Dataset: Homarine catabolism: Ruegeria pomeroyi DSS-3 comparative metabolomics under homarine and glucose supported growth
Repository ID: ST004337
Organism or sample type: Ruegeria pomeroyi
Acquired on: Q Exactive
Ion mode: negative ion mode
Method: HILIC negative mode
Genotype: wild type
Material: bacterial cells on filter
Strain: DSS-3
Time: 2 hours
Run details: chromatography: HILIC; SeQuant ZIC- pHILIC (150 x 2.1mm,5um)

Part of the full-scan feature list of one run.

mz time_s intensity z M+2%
99.0552 5 4.9e5 - -
128.0342 5 4.5e5 - -
129.0546 5 4.3e5 - -
61.9871 8 1.6e7 - -
135.9441 8 8.2e6 - -
96.9589 8 4.4e5 - -
255.2328 9 1.9e6 1 -
283.2643 9 1.9e6 - -
106.0399 10 8.6e6 1 -
82.0398 10 6.4e5 - -
80.9639 20 5.1e5 - -
76.9688 28 6.2e5 - -
80.9639 34 5.5e5 - -
61.9871 35 2.1e6 - -
76.9688 36 7.0e5 - -
98.9478 36 4.9e5 - -
61.9871 39 2.1e6 - -
61.9871 44 2.0e6 - -
76.9688 44 7.2e5 - -
98.9478 45 5.5e5 - -
106.0398 53 5.5e6 1 -
107.0351 53 8.2e5 - -
91.0289 53 6.0e5 - -
132.0556 53 5.5e5 1 -
80.9639 69 4.3e5 - -
61.9871 70 2.1e6 - -
92.0241 70 4.2e5 - -
107.0351 71 9.6e5 1 -
91.0289 71 6.5e5 1 -
65.0132 71 6.3e5 - -
132.0556 71 6.1e5 1 6
82.0398 71 5.8e5 - -
76.9688 73 8.5e5 - -
351.0448 76 4.3e5 - -
82.0400 77 4.4e5 - -
223.0195 85 6.6e5 1 -
157.1225 87 1.3e6 1 -
91.0289 87 4.4e5 - -
61.9871 90 2.1e6 - -
143.1067 91 1.6e6 1 -
61.9871 96 2.1e6 - -
129.0910 98 2.1e6 1 -
91.0289 98 5.6e5 1 -
98.9478 99 5.6e5 - -
91.0289 102 4.8e5 - -
149.0598 110 2.5e6 1 -
61.9871 110 2.3e6 - -
115.0752 111 1.5e7 1 -
75.0075 111 1.4e6 - -
107.0351 113 2.7e6 1 -
121.0508 113 1.1e6 - -
132.0556 113 1.0e6 1 -
135.0665 113 6.1e5 - -
133.0508 113 5.3e5 - -
163.0617 113 5.2e5 - -
145.0510 113 5.2e5 - -
134.0349 113 5.0e5 - -
147.0666 113 4.5e5 - -
122.0348 113 4.4e5 - -
148.0506 113 4.3e5 - -
149.0759 119 7.1e5 - -
61.9871 123 2.1e6 - -
61.9871 126 2.1e6 - -
167.0866 127 6.5e5 1 -
339.0785 127 5.4e5 1 -
101.0596 130 2.8e6 1 -
237.1242 130 4.4e5 1 -
98.9478 131 7.1e5 - -
209.0451 133 1.2e6 - -
121.0284 133 1.1e6 - -
91.0208 133 6.8e5 - -
188.0922 134 9.1e5 1 -
357.0618 134 8.6e5 1 -
178.0264 134 7.0e5 - -
106.0398 135 1.9e7 1 -
107.0351 135 1.1e7 - -
83.0238 135 6.1e6 1 5
109.0395 135 5.5e6 - -
121.0508 135 3.9e6 - -
82.0398 135 3.7e6 - -
132.0556 135 3.4e6 - -
145.0509 135 2.9e6 - -
91.0289 135 2.8e6 - -
61.9871 135 2.6e6 - -
81.0445 135 2.2e6 - -
124.0505 135 2.0e6 - -
120.0555 135 1.9e6 1 -
66.0085 135 1.8e6 - -
134.0349 135 1.8e6 - -
163.0616 135 1.8e6 - -
133.0508 135 1.6e6 - -
148.0506 135 1.6e6 - -
136.0506 135 1.4e6 - -
68.0129 135 1.3e6 - -
118.0399 135 1.3e6 - -
135.0665 135 1.3e6 1 -
131.0352 135 1.2e6 - -
147.0666 135 1.2e6 - -
122.0348 135 1.1e6 - -
92.0241 135 1.1e6 - -
175.0617 135 1.1e6 - -
123.0552 135 1.1e6 - -
150.0663 135 1.0e6 - -
105.0446 135 9.0e5 - -
95.0238 135 8.6e5 - -
111.0551 135 8.5e5 - -
157.0510 135 8.5e5 - -
159.0667 135 8.4e5 - -
171.0668 135 8.3e5 - -
130.0400 135 8.1e5 - -
108.0555 135 7.9e5 - -
134.0713 135 7.8e5 - -
177.0774 135 7.6e5 - -
110.0348 135 6.8e5 - -
65.0132 135 6.7e5 - -
202.0728 135 6.7e5 - -
162.0664 135 6.6e5 - -
108.0191 135 6.4e5 - -
149.0459 135 6.2e5 - -
138.0662 135 6.0e5 - -
186.0778 135 5.8e5 - -
160.0619 135 5.7e5 - -
97.0394 135 5.7e5 - -
112.0397 135 5.5e5 - -
225.0890 135 5.4e5 - -
161.0460 135 5.3e5 - -
189.0775 135 5.1e5 - -
82.0286 135 4.9e5 - -
146.0714 135 4.8e5 - -
173.0824 135 4.7e5 - -
65.9973 135 4.5e5 - -
172.0620 135 4.5e5 - -
216.0886 135 4.4e5 - -
87.0439 135 4.6e5 - -
233.0664 136 6.0e5 1 -
194.9052 139 7.6e5 - -
80.9639 143 5.2e5 - -
124.9903 147 9.3e5 - -
96.9762 151 4.6e5 - -
96.9762 154 4.6e5 - -
61.9871 158 2.4e6 - -
65.0132 171 4.8e5 - -
106.0398 177 6.6e6 1 -
107.0351 177 1.1e6 - -
132.0556 177 7.7e5 - -
120.0556 177 4.6e5 - -
98.9478 180 5.6e5 - -
96.9762 182 5.9e5 - -
61.9871 184 2.3e6 - -
129.0596 187 4.9e6 - -
61.9871 190 2.2e6 - -
95.9789 194 8.4e5 - -
61.9871 197 2.1e6 - -
75.0075 197 1.5e6 - -
65.0132 204 5.1e5 - -
61.9871 206 2.3e6 - -
110.9745 206 5.3e5 - -
186.0062 207 6.9e5 - -
106.0399 210 6.2e6 1 -
65.0132 210 5.2e5 - -
92.0242 210 4.6e5 - -
107.0351 211 1.2e6 - -
132.0557 211 7.1e5 1 -
145.0510 211 4.5e5 - -
82.9529 213 7.0e5 - -
82.9529 216 7.7e5 - -
61.9871 217 2.1e6 - -
75.0075 218 1.4e6 - -
96.9762 218 5.8e5 - -
95.9789 222 9.1e5 - -
83.0238 223 1.3e6 - -
107.0351 223 1.0e6 - -
109.0395 223 9.0e5 1 -
82.0398 223 6.7e5 - -
132.0556 223 6.6e5 - -
65.0132 223 6.2e5 - -
116.9273 224 6.6e5 - -
96.9762 225 5.7e5 - -
61.9871 229 2.1e6 - -
96.9762 231 6.0e5 - -
207.0658 231 5.3e5 1 -
98.9482 231 4.9e5 - -
116.9273 233 6.9e5 - -
172.9571 235 2.4e6 - -
232.9244 235 4.3e5 - -
61.9871 237 2.4e6 - -
116.9273 238 7.1e5 - -
95.9789 241 9.0e5 - -
154.9464 241 8.6e5 - -
96.9762 241 6.5e5 - -
103.0388 243 8.7e5 - -
65.0132 247 6.1e5 - -
106.0398 248 6.8e6 1 -
91.0289 248 7.6e5 1 -
132.0556 248 6.9e5 - -
82.0398 248 6.2e5 - -
92.0242 248 5.0e5 - -
62.9841 252 1.4e6 - -
96.9762 260 6.2e5 - -
95.9789 261 8.9e5 - -
